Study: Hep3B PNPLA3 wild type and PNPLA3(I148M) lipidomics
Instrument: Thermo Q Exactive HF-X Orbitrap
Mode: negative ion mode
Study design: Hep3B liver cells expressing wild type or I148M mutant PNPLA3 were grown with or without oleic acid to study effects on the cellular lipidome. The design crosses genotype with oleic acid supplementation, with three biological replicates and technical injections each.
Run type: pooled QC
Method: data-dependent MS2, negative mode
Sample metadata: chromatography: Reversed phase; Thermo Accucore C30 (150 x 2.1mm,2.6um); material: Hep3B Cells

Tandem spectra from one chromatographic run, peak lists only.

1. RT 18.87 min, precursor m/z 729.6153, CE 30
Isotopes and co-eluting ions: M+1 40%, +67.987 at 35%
(113.9099,27)
(176.9313,29)
(302.8339,100)
(492.8037,34)
(503.6859,31)
(538.5837,27)
(617.3134,28)
(727.9236,37)

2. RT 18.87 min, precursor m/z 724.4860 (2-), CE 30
(107.4417,36)
(107.9464,41)
(111.0867,34)
(190.8107,39)
(214.6181,80)
(214.6289,86)
(279.2329,100)
(288.0759,40)
(397.8156,33)
(496.8482,44)
(648.7412,38)
(818.2357,36)
(832.6832,46)
(1272.0601,46)
(1358.1395,50)

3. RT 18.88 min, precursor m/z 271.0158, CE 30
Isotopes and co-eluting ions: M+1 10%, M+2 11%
(68.9947,5)
(75.0963,5)
(87.8867,5)
(112.9845,100)
(211.0629,24)
(211.0748,32)
(245.9654,5)

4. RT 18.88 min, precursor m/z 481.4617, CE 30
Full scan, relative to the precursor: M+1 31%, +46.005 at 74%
(79.0092,77)
(92.1095,82)
(96.0980,78)
(211.0046,87)
(213.8981,91)
(293.1086,100)
(300.9853,97)

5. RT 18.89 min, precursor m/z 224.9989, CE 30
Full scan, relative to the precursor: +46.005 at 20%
(61.9512,23)
(62.0470,25)
(74.0769,25)
(94.9419,21)
(111.0051,100)
(118.9656,23)
(129.1147,23)
(130.9915,43)
(163.8871,33)
(164.8948,51)
(181.0074,39)
(192.8899,30)
(224.9984,85)

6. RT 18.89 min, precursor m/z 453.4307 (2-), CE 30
(73.7630,30)
(83.4347,32)
(87.4922,30)
(106.3955,33)
(211.2449,29)
(214.6273,100)
(218.0656,37)
(234.7333,28)
(260.2260,34)
(302.8341,48)
(322.4500,33)
(345.0547,31)
(367.9299,34)
(453.4301,46)
(600.7509,31)
(623.7452,29)
(654.8620,35)
(671.8534,31)

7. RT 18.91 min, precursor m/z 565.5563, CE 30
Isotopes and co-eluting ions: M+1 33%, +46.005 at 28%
(93.0120,80)
(131.8961,68)
(178.1973,77)
(239.0608,62)
(247.0642,78)
(302.8196,86)
(302.8373,100)
(367.3719,75)
(391.4122,72)

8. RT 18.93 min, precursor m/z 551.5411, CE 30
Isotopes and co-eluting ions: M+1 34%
(50.8229,35)
(52.7207,31)
(66.6987,32)
(68.7030,31)
(83.3463,32)
(94.4851,30)
(105.4259,34)
(124.3047,31)
(135.7205,30)
(140.7040,30)
(191.2737,32)
(210.6970,45)
(210.7154,100)
(214.6239,65)
(214.6352,69)
(268.4806,29)
(302.8261,34)
(551.5405,50)

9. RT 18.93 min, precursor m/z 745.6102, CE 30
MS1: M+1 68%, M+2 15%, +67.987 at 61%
(138.0199,19)
(242.2367,17)
(259.9319,16)
(270.2690,18)
(276.9310,15)
(292.2244,16)
(292.2670,22)
(302.8157,37)
(302.8359,100)
(467.4038,16)
(685.6251,18)
(714.0547,25)

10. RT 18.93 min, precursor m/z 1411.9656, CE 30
(101.0712,22)
(152.9954,53)
(253.2173,60)
(267.2331,52)
(268.2376,30)
(279.2332,100)
(281.2483,34)
(289.8132,24)
(302.8271,72)
(407.6716,21)
(772.8900,24)
(812.9096,23)
(879.3860,29)
(1140.8199,23)
(1249.6235,25)

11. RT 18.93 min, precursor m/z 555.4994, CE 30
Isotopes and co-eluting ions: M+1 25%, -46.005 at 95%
(59.9272,63)
(78.0692,54)
(91.8680,54)
(97.8679,54)
(148.9652,60)
(154.1497,63)
(166.1542,59)
(290.2863,64)
(331.3818,54)
(340.0856,56)
(555.4980,100)

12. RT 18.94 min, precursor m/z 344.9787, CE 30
(56.9153,31)
(62.0139,31)
(92.9661,34)
(122.0142,30)
(146.1739,29)
(176.1957,30)
(200.1479,31)
(280.9827,100)
(302.8331,64)

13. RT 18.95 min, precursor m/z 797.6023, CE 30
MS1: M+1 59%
(112.9845,100)
(129.0123,27)
(232.0980,32)
(272.1076,27)
(302.8293,64)
(305.8454,32)
(532.1881,29)
(722.6766,38)

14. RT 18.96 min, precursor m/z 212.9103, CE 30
(78.9358,3)
(100.0477,3)
(112.9845,4)
(118.9232,36)
(160.1502,3)
(163.0492,3)
(166.9929,4)
(168.9886,100)
(169.9285,3)
(184.2252,4)
(192.0556,3)
(212.9104,25)

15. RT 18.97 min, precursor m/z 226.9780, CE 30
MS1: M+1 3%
(68.9946,19)
(112.9844,100)
(130.9828,1)
(142.9920,1)
(158.9776,1)
(162.9979,1)
(193.9293,1)

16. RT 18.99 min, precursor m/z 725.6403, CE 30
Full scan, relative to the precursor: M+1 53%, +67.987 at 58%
(54.0191,58)
(54.9349,67)
(61.9472,57)
(65.9313,62)
(85.1177,59)
(99.9005,56)
(239.9698,66)
(302.8385,100)
(373.7115,76)
(450.2758,62)
(551.2656,69)
(584.4436,63)

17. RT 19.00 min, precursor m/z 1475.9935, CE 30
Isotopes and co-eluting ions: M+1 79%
(152.9948,52)
(232.9828,8)
(279.2330,100)
(281.2487,32)
(305.2480,27)
(387.0877,8)
(415.2251,17)
(433.2335,9)
(656.7618,9)
(664.3331,9)
(821.0054,9)
(1064.2729,8)
(1393.0107,9)

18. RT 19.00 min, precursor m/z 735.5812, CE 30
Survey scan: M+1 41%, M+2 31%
(97.1237,78)
(467.3655,89)
(509.4792,89)
(514.2543,100)
(671.0623,98)

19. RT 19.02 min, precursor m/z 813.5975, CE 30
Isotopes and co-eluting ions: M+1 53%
(56.9848,25)
(58.9260,30)
(67.9527,23)
(68.9947,52)
(69.9412,25)
(83.9223,26)
(112.9846,87)
(180.8668,31)
(199.2238,26)
(264.0397,28)
(302.8300,100)
(344.6834,26)
(355.8627,26)
(393.4008,28)
(395.7153,28)
(400.3093,28)
(408.7828,29)

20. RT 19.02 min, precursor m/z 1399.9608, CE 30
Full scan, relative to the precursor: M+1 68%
(101.9842,8)
(118.9016,6)
(152.9948,40)
(253.2171,100)
(279.2325,9)
(281.2479,40)
(302.8319,11)
(373.7501,7)
(389.2097,16)
(407.2187,14)
(410.2552,8)
(488.1403,9)
(953.4451,7)
(953.9540,9)
(978.0480,9)
(1050.3595,9)
(1117.8853,8)
(1151.5920,8)

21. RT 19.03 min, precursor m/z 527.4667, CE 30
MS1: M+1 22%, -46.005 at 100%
(62.0197,12)
(62.9703,8)
(64.9806,8)
(80.8860,9)
(96.8913,8)
(104.0226,9)
(210.7830,100)
(210.7947,16)
(238.1937,8)
(289.9893,9)
(302.8281,15)
(433.1637,10)
(508.8781,9)
(527.4681,28)

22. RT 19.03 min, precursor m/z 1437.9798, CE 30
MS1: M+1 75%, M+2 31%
(105.9799,9)
(152.9948,40)
(175.0912,9)
(267.2327,35)
(279.2330,100)
(281.2481,27)
(294.0973,9)
(295.2652,10)
(302.8308,21)
(415.2255,14)
(415.6615,10)
(416.3837,12)
(433.1224,11)
(433.2345,10)

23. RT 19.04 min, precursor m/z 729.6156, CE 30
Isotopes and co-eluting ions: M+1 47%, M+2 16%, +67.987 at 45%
(63.8978,31)
(90.8746,29)
(96.1107,35)
(151.0906,32)
(247.9573,34)
(302.8326,100)
(344.3116,42)
(472.9081,33)
(494.5464,38)

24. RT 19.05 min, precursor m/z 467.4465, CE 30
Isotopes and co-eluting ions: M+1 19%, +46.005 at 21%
(162.1931,71)
(167.0350,64)
(174.8591,72)
(312.6908,77)
(313.8485,77)
(331.6530,92)
(467.4475,100)

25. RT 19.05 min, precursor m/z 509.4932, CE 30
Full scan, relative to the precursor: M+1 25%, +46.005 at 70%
(59.0127,98)
(99.0797,71)
(103.0157,77)
(231.0355,87)
(248.8587,80)
(288.6984,85)
(302.8311,100)
(407.8673,81)
(430.7952,90)
(435.9513,88)

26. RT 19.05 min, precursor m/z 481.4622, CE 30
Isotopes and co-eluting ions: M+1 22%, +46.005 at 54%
(78.9474,42)
(141.9041,42)
(211.0500,78)
(211.0712,63)
(286.9052,45)
(302.8326,100)
(481.4625,59)

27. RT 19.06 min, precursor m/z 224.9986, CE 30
(83.9998,21)
(111.0052,100)
(118.8831,21)
(130.9919,27)
(155.9055,20)
(164.8949,52)
(192.8476,20)
(192.8892,28)
(204.9880,27)
(215.1720,18)
(224.9989,64)

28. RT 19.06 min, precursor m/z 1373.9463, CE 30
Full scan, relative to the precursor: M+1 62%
(103.1185,19)
(120.1457,20)
(132.8629,19)
(152.9950,85)
(169.1863,21)
(201.9570,21)
(227.2018,68)
(253.2174,86)
(255.2324,25)
(281.2487,100)
(302.8289,29)
(333.3244,20)
(379.8949,19)
(394.7069,19)
(472.8773,21)
(677.1218,29)
(685.9338,20)

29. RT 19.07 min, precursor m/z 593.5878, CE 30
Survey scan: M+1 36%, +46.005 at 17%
(94.1159,51)
(119.1371,59)
(121.0233,54)
(134.0970,52)
(152.9247,62)
(217.7997,55)
(248.2006,53)
(284.2575,50)
(302.8347,100)
(478.1466,55)
(501.1257,67)

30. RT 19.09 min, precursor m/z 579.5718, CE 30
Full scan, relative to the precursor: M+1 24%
(53.9976,79)
(56.0599,75)
(59.0064,96)
(180.9442,78)
(183.8917,94)
(206.1235,90)
(219.7756,88)
(302.8289,100)
(315.8035,84)
(418.1380,95)
(456.7148,87)
(553.7937,91)
